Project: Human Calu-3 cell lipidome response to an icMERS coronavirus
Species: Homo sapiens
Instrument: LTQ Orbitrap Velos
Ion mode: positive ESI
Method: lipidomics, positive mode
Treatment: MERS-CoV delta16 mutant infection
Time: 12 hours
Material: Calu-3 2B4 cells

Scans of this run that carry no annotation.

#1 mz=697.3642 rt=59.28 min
# MZ, I(rel)
193.247, 103
209.218, 123
305.295, 1795
323.320, 9999
340.014, 2585
678.065, 181
679.678, 1841
680.385, 6425

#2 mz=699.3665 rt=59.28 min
# MZ, I(rel)
221.263, 114
323.278, 5087
324.360, 2153
325.357, 3051
340.059, 1072
341.141, 882
342.042, 1631
680.587, 815
682.252, 9999
683.005, 119

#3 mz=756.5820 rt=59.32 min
# MZ, I(rel)
184.048, 153
295.343, 195
363.355, 1606
364.347, 3552
365.348, 2507
366.320, 500
390.437, 320
391.389, 638
392.378, 7084
393.358, 9999
394.346, 5571
395.266, 116
418.428, 141
419.454, 114
551.553, 169
573.610, 205
613.822, 213
614.929, 224
615.690, 3029
696.702, 303
697.641, 5117
737.655, 281
738.706, 2878

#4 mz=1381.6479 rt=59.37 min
# MZ, I(rel)
567.814, 1284
568.684, 565
594.767, 788
610.778, 893
768.693, 1218
784.708, 714
788.871, 1266
794.614, 800
798.654, 720
810.854, 605
814.724, 6774
815.876, 9999
816.816, 1771
839.865, 737
848.909, 623
853.981, 733
889.665, 838
891.954, 988
1131.867, 629
1168.306, 1958
1265.224, 624
1270.209, 1232
1318.314, 1599
1321.246, 1062
1322.120, 735
1323.151, 851
1324.972, 981
1363.379, 764

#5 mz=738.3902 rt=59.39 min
# MZ, I(rel)
163.923, 299
184.042, 162
294.257, 322
295.280, 370
361.283, 114
378.413, 399
400.336, 593
414.280, 247
441.259, 182
459.298, 169
575.619, 256
597.587, 309
613.665, 100
615.578, 381
679.651, 123
695.551, 9999
720.541, 169

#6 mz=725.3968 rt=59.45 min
# MZ, I(rel)
164.007, 394
292.332, 355
306.346, 459
361.317, 2551
362.278, 1841
364.255, 9999
365.265, 7099
386.357, 892
561.581, 341
577.586, 324
578.667, 1006
579.702, 1039
583.627, 451
584.587, 914
599.691, 333
600.617, 5278
601.607, 6943
605.698, 1230
627.576, 9086
666.558, 3989
667.509, 362
668.556, 497
669.596, 647
681.541, 9330
682.575, 6015
706.693, 1586
707.681, 3120
708.508, 321

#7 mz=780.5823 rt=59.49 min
# MZ, I(rel)
294.339, 188
295.296, 160
359.250, 177
360.284, 360
361.344, 177
363.301, 1154
364.283, 261
387.325, 1720
388.330, 2895
389.305, 1600
390.312, 2145
391.350, 805
392.338, 7538
393.322, 8573
394.302, 3681
417.426, 200
418.333, 4748
419.286, 156
420.355, 1153
421.352, 1594
422.362, 749
597.592, 188
639.620, 9999
721.562, 3745
736.568, 218
737.674, 183
761.631, 1205
762.643, 3247

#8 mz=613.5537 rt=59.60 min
# MZ, I(rel)
247.276, 107
269.125, 266
271.328, 134
279.351, 660
283.298, 138
284.119, 120
287.300, 496
297.189, 123
305.361, 493
307.311, 3225
311.286, 123
355.184, 377
356.146, 928
357.111, 1146
358.121, 767
359.226, 336
385.405, 118
501.402, 472
521.684, 155
539.672, 245
555.490, 289
557.492, 9999
558.441, 588
559.568, 104
577.624, 378
580.102, 103
595.677, 2705
596.736, 446

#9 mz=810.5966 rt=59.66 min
# MZ, I(rel)
95.085, 178
97.101, 114
109.101, 127
125.000, 107
146.982, 9999
184.073, 3701
265.252, 287
267.268, 150
467.253, 619
469.268, 165
504.345, 105
506.361, 100
605.550, 5341
627.531, 7485
751.523, 1889
810.599, 604

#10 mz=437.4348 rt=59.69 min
# MZ, I(rel)
97.014, 128
111.059, 135
125.003, 130
135.033, 110
139.053, 106
149.113, 102
153.046, 143
167.108, 107
177.154, 128
181.100, 117
195.207, 136
209.214, 128
237.223, 116
265.317, 126
293.288, 132
345.374, 501
347.404, 239
363.404, 1449
365.400, 442
383.413, 9999
419.456, 155

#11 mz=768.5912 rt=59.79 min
# MZ, I(rel)
184.031, 505
361.311, 196
362.337, 321
363.301, 176
406.377, 926
407.372, 1299
408.349, 672
563.656, 193
585.603, 205
613.636, 186
627.625, 4038
670.572, 249
708.837, 782
709.610, 9999
710.273, 172
725.569, 1661
750.659, 378

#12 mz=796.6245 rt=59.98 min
# MZ, I(rel)
184.003, 4975
369.366, 125
528.408, 173
613.648, 116
655.609, 9999
735.597, 139
736.601, 1867
737.611, 1233
752.601, 233
753.703, 101

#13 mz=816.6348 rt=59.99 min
# MZ, I(rel)
184.023, 9999
185.007, 2583
185.980, 933
369.211, 124
432.426, 124
605.725, 141
631.673, 1797
675.681, 142
693.596, 428
718.764, 212
757.652, 1400
773.645, 450
798.865, 202
799.829, 130

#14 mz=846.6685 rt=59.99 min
# MZ, I(rel)
95.085, 234
98.107, 130
124.999, 360
146.982, 638
164.008, 263
181.963, 118
184.073, 9999
202.836, 108
239.790, 111
312.748, 127
329.241, 109
345.100, 144
352.009, 127
441.391, 121
465.174, 133
641.583, 324
661.612, 1850
662.554, 175
663.562, 729
705.571, 992
715.281, 154
787.551, 1011
821.225, 124
846.680, 141

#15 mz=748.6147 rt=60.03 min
# MZ, I(rel)
183.971, 9999
184.965, 2213
185.945, 774
308.358, 113
364.211, 1111
385.275, 338
563.588, 272
605.625, 622
606.653, 784
607.593, 6552
624.710, 130
705.586, 170
730.669, 460

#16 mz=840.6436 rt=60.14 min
# MZ, I(rel)
183.976, 9999
184.890, 233
207.881, 438
393.242, 103
576.482, 102
633.680, 544
641.712, 101
655.601, 5873
657.657, 130
717.623, 137
742.671, 322
753.633, 512
763.813, 136
780.482, 152
781.573, 1123
782.724, 478
797.663, 475
822.876, 177

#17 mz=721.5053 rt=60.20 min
# MZ, I(rel)
167.054, 116
184.018, 9999
185.032, 1344
371.188, 145
565.620, 235
580.690, 600
597.680, 163
601.759, 170

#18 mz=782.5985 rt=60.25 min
# MZ, I(rel)
183.980, 141
264.263, 133
294.305, 226
295.312, 256
389.327, 2348
390.340, 3945
391.362, 2435
392.328, 8285
393.296, 9999
394.292, 4113
590.624, 150
599.570, 475
602.643, 2951
604.658, 276
620.640, 1312
640.735, 152
641.633, 1725
722.689, 275
723.557, 5976
739.506, 258
763.683, 1300
764.632, 2524
782.602, 129

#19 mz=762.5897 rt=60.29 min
# MZ, I(rel)
125.000, 316
184.073, 9999
185.077, 1103
186.077, 331
294.315, 1943
762.580, 147

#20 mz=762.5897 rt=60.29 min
# MZ, I(rel)
184.050, 9999
185.010, 1510
186.018, 417
294.348, 1692
296.309, 184
577.738, 371
620.741, 119
621.680, 1091
638.698, 216
663.698, 312
744.827, 110

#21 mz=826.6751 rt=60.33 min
# MZ, I(rel)
95.085, 109
120.966, 436
124.036, 150
125.000, 266
164.008, 129
179.030, 103
184.073, 9999
185.077, 1021
186.077, 372
206.015, 122
222.013, 912
341.307, 177
349.337, 101
477.038, 112
507.840, 115
605.547, 373
627.533, 373
643.586, 581
657.121, 112
685.551, 422
767.573, 296
783.528, 505

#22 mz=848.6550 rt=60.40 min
# MZ, I(rel)
125.000, 66
184.073, 2458
848.657, 9999

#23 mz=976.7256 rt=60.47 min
# MZ, I(rel)
284.011, 968
378.280, 1100
477.422, 1539
495.434, 1226
504.411, 1178
607.652, 655
612.415, 1044
613.605, 1388
627.743, 967
634.968, 1098
666.777, 773
736.569, 2356
737.838, 1043
794.522, 936
814.926, 1265
818.799, 871
821.481, 643
822.616, 943
861.014, 732
865.601, 1292
894.937, 1021
905.010, 1050
915.526, 757
919.058, 1074
941.998, 728
948.031, 964
958.859, 9999
959.931, 1515

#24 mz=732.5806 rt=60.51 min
# MZ, I(rel)
95.085, 603
97.101, 481
109.101, 413
110.104, 200
111.117, 210
121.101, 366
125.000, 259
135.117, 368
136.120, 200
149.132, 263
184.073, 9999
266.284, 568
267.287, 600
294.314, 370
295.317, 454
314.276, 210
339.289, 3015
340.292, 5078
341.295, 2878
364.260, 644
365.265, 866
366.266, 360
367.320, 3313
368.324, 6210
369.326, 4238
392.292, 525
393.295, 776
394.299, 378

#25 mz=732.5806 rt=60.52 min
# MZ, I(rel)
184.001, 1953
266.235, 219
267.256, 246
339.259, 1263
340.311, 2300
341.289, 1122
364.285, 7411
365.267, 9999
366.251, 5209
367.328, 1642
368.331, 3122
369.338, 2302
390.303, 103
391.355, 289
392.315, 5849
393.300, 9023
394.290, 5634
418.306, 211
419.366, 323
420.335, 220
591.595, 513
713.684, 652
714.634, 5795

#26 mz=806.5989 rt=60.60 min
# MZ, I(rel)
184.013, 459
294.331, 123
322.325, 148
323.394, 126
385.313, 1802
386.317, 2695
387.329, 1405
389.335, 2756
390.317, 792
392.313, 3796
415.378, 1600
418.373, 9159
420.380, 7509
421.366, 9999
422.367, 4091
444.422, 127
446.391, 194
512.380, 101
606.668, 127
607.645, 585
664.706, 149
665.680, 1033
747.612, 461
762.689, 415
763.723, 175
787.719, 1191
788.696, 3916

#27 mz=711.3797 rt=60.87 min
# MZ, I(rel)
181.058, 111
221.159, 108
223.149, 155
307.289, 206
308.300, 242
319.277, 2361
337.282, 9999
339.946, 2932
354.438, 139
441.237, 1119
442.221, 1082
443.264, 361
564.574, 471
565.552, 436
572.523, 352
586.649, 579
587.661, 214
589.659, 188
590.592, 2844
591.604, 1636
611.767, 201
612.581, 3303
613.581, 1286
666.537, 174
691.807, 168
692.760, 624
693.668, 1784
694.340, 5952

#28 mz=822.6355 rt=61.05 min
# MZ, I(rel)
184.047, 9999
508.601, 119
526.405, 377
554.433, 662
637.735, 180
639.652, 284
642.786, 280
681.713, 4108
699.742, 185
724.695, 342
762.651, 511
763.684, 3811
804.788, 169

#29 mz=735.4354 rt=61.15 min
# MZ, I(rel)
183.960, 5190
184.966, 502
249.230, 121
263.263, 139
265.306, 123
279.315, 118
291.302, 117
307.305, 260
322.017, 2593
361.351, 3298
371.064, 246
379.375, 9999
394.314, 106
395.263, 152
467.095, 105
495.368, 186
589.669, 2646
591.861, 159
592.663, 625
593.671, 2408
594.632, 3220
597.907, 142
611.628, 4860
615.709, 398
637.644, 756
716.706, 525
718.281, 5253

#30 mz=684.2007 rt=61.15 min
# MZ, I(rel)
147.065, 846
149.045, 2634
167.055, 287
207.032, 926
209.012, 182
221.084, 4582
223.064, 598
225.043, 2544
239.095, 1247
266.999, 886
281.051, 1878
285.009, 1636
295.103, 281
299.062, 1123
324.986, 287
326.965, 102
339.039, 113
341.017, 9999
342.997, 163
344.977, 115
355.070, 6415
359.028, 6786
400.984, 1654
415.037, 300
418.995, 493
429.088, 3786
475.003, 708
489.056, 226

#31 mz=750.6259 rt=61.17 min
# MZ, I(rel)
183.981, 9999
184.962, 2639
185.954, 832
364.276, 117
511.425, 134
626.651, 1089
707.677, 119

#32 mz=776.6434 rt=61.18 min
# MZ, I(rel)
184.014, 9999
184.995, 1903
185.994, 474
652.678, 5043
653.331, 133
733.612, 144

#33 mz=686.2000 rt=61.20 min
# MZ, I(rel)
147.065, 1445
149.044, 4807
207.032, 1189
221.084, 5810
222.085, 1605
223.079, 1927
225.042, 3340
226.042, 993
227.039, 1114
239.094, 1808
281.050, 1979
285.009, 1866
286.010, 1009
287.006, 1036
299.060, 1054
341.017, 9379
342.018, 5502
343.015, 9999
355.069, 5410
356.070, 3596
357.067, 6210
359.028, 5966
360.028, 3213
361.025, 6830
402.981, 2040
429.088, 2189
430.090, 1567
431.086, 4497

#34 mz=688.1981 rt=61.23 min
# MZ, I(rel)
147.065, 1324
149.045, 3410
151.041, 1784
221.084, 3855
222.084, 1626
223.080, 3278
225.043, 2186
227.039, 1999
283.048, 1748
287.006, 1601
341.017, 3059
342.017, 3117
343.015, 9999
344.015, 4033
345.013, 3647
355.070, 1985
356.069, 2145
357.067, 6039
358.067, 2573
359.060, 2287
360.028, 2147
361.025, 6489
362.025, 2676
363.023, 2617
402.981, 1282
431.086, 3498
432.086, 1606
433.084, 2849

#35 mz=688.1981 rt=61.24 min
# MZ, I(rel)
221.058, 292
222.117, 166
223.049, 310
269.052, 145
283.026, 196
341.113, 516
342.099, 473
343.013, 1494
344.085, 482
345.092, 659
355.083, 542
356.058, 643
357.081, 2319
358.099, 830
359.060, 1078
360.997, 232
361.998, 170
429.106, 1389
430.123, 2732
431.137, 9999
432.126, 5366
433.127, 8651
447.142, 288
448.217, 307
449.136, 293
655.161, 145
670.661, 242
671.428, 305

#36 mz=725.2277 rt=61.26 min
# MZ, I(rel)
287.318, 197
361.422, 2563
362.430, 1816
364.294, 9999
365.303, 3015
410.437, 197
425.392, 179
535.753, 536
577.781, 306
578.710, 541
579.768, 439
584.758, 204
600.625, 1698
601.739, 606
609.644, 243
612.611, 334
626.915, 307
627.710, 1256
643.689, 220
661.511, 179
666.492, 1549
669.515, 202
681.728, 3386
682.635, 1139
690.532, 357
706.766, 2107
707.733, 2971
708.639, 463

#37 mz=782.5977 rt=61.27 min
# MZ, I(rel)
184.114, 125
323.388, 105
361.313, 1232
362.296, 1914
363.303, 995
389.681, 207
390.315, 3991
392.321, 298
393.364, 1457
394.414, 146
416.337, 142
418.352, 173
420.383, 6948
421.364, 9999
422.349, 4907
444.399, 325
599.559, 449
602.630, 200
641.054, 202
641.661, 2898
642.262, 105
723.564, 3725
763.682, 1107
764.643, 2805

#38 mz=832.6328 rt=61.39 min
# MZ, I(rel)
91.054, 447
93.069, 427
95.085, 517
105.069, 333
107.085, 355
109.101, 239
117.070, 204
119.085, 421
121.101, 405
125.000, 103
131.085, 307
133.101, 337
135.117, 208
145.101, 209
147.116, 199
149.132, 114
159.116, 215
161.132, 183
173.132, 101
175.147, 113
184.073, 3564
185.077, 250
348.362, 1114
361.273, 134
366.373, 179
387.288, 9999
446.338, 2032
520.375, 142

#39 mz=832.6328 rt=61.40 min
# MZ, I(rel)
183.987, 119
387.320, 2433
446.388, 9999
472.426, 361
633.670, 178
647.714, 121
691.642, 486
773.566, 140
814.697, 1232

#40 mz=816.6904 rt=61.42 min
# MZ, I(rel)
98.984, 105
125.000, 392
184.073, 9999
185.077, 2866
186.077, 1797
187.081, 175

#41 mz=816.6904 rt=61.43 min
# MZ, I(rel)
183.991, 9999
185.008, 3549
185.990, 2110
187.071, 227
605.716, 169
617.519, 112
631.683, 3762
654.788, 147
662.936, 148
675.687, 155
693.119, 120
693.779, 128
718.651, 241
756.554, 162
757.624, 915
758.669, 234
773.725, 702
798.751, 2820
799.669, 279

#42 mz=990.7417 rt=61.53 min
# MZ, I(rel)
356.425, 713
380.061, 756
387.301, 900
402.398, 728
425.242, 928
602.767, 716
629.605, 1015
630.783, 1228
648.666, 9703
652.731, 1790
768.625, 935
785.526, 1124
795.075, 811
796.508, 1026
797.651, 666
800.846, 936
810.967, 1555
824.548, 728
828.750, 2988
917.968, 837
931.237, 867
931.976, 1408
937.918, 659
942.854, 1389
946.726, 829
954.942, 752
972.766, 9999
973.690, 1984

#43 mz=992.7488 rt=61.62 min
# MZ, I(rel)
256.272, 1128
309.323, 1803
351.281, 1171
388.167, 2724
389.195, 1221
405.438, 1561
475.558, 1082
632.711, 1152
635.725, 3398
649.653, 1633
669.799, 1013
710.333, 1632
724.423, 967
791.464, 1643
810.631, 5434
811.508, 950
830.885, 1089
878.884, 1553
905.617, 1672
907.651, 1265
910.815, 2057
918.726, 1643
921.761, 1390
932.757, 2968
933.747, 8388
934.617, 3513
974.830, 9999
975.904, 5414

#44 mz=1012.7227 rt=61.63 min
# MZ, I(rel)
365.105, 104
484.324, 83
646.377, 151
688.622, 68
850.672, 6313
851.677, 552
1012.725, 9999

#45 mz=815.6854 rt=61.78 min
# MZ, I(rel)
183.957, 9999
184.960, 2619
185.988, 618
629.849, 107
630.651, 358
717.537, 160
756.700, 240
757.662, 108
797.693, 2483

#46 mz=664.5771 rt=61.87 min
# MZ, I(rel)
341.310, 201
342.340, 265
343.356, 138
551.403, 302
552.369, 1137
607.539, 1616
608.467, 9999
609.419, 256
629.678, 388
646.691, 757
647.669, 1040

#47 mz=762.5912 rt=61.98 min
# MZ, I(rel)
183.985, 9999
184.987, 1473
185.978, 357
577.577, 1584
621.716, 222
637.630, 100
638.639, 198
663.595, 296
664.717, 244
744.777, 112

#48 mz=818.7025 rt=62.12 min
# MZ, I(rel)
125.000, 388
184.073, 9999
185.076, 2634
186.077, 1510
187.081, 127

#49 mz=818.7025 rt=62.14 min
# MZ, I(rel)
183.974, 9999
184.963, 3081
185.954, 1825
186.926, 209
434.336, 533
633.625, 507
759.578, 1040
775.663, 198
800.840, 842

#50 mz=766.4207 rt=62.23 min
# MZ, I(rel)
95.085, 411
97.064, 291
97.101, 351
120.966, 2021
121.101, 395
135.117, 422
145.998, 345
146.981, 1983
149.132, 314
164.008, 2719
184.073, 9999
185.076, 328
186.077, 441
279.268, 640
294.315, 1006
295.319, 991
307.300, 298
321.314, 554
322.346, 1020
323.348, 665
441.240, 345
561.515, 290
583.512, 258
603.570, 694
625.559, 368
668.475, 1315
707.495, 1239
723.529, 1952

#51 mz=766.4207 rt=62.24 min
# MZ, I(rel)
164.011, 339
184.021, 1420
185.039, 115
294.358, 323
378.379, 164
400.441, 188
406.462, 526
414.428, 113
428.372, 553
482.494, 157
526.569, 178
603.677, 236
619.770, 512
625.631, 1938
641.784, 426
642.870, 200
643.758, 477
668.551, 2003
707.626, 7236
723.646, 9999
724.641, 140
747.940, 103
748.788, 595
749.698, 597
